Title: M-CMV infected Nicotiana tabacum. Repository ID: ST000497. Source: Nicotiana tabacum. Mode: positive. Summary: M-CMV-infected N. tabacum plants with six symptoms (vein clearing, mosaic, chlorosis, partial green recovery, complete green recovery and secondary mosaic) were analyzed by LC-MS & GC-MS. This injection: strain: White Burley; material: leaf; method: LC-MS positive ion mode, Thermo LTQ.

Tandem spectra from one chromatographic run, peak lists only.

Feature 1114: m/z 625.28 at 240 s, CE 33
1. [324.24,100]
2. [323.27,25]
3. [325.23,5]

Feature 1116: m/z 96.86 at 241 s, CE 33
1. [95.93,100]
2. [96.90,80]

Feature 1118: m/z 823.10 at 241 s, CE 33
1. [698.39,100]
2. [659.43,69]
3. [536.36,66]
4. [699.43,29]
5. [627.25,29]
6. [537.41,26]
7. [538.48,25]
8. [666.34,24]
9. [789.53,23]
10. [805.42,19]

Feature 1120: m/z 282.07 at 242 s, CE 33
1. [265.01,100]
2. [264.29,27]
3. [163.08,19]

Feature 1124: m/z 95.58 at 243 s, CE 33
1. [95.89,100]
2. [94.83,46]

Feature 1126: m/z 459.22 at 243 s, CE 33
1. [211.17,100]
2. [193.02,44]
3. [175.12,27]
4. [423.20,15]
5. [135.07,14]
6. [441.18,7]

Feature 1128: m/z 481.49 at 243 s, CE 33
1. [437.33,100]
2. [438.33,22]
3. [395.31,10]

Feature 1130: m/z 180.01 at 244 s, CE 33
1. [132.99,100]
2. [163.08,87]
3. [134.05,55]
4. [131.91,28]
5. [162.16,9]
6. [94.81,7]
7. [161.08,7]
8. [135.10,6]
9. [147.96,5]
10. [150.97,4]

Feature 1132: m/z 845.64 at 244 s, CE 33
1. [813.55,100]
2. [814.53,40]
3. [722.47,20]
4. [690.58,19]
5. [812.83,16]
6. [723.47,8]
7. [691.54,7]
8. [542.38,6]
9. [827.56,4]

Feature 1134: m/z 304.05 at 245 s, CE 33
1. [286.87,100]
2. [199.09,22]
3. [285.47,9]

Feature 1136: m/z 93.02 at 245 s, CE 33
1. [92.86,100]
2. [60.91,61]

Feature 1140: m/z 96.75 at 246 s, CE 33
1. [96.98,100]
2. [68.92,1]
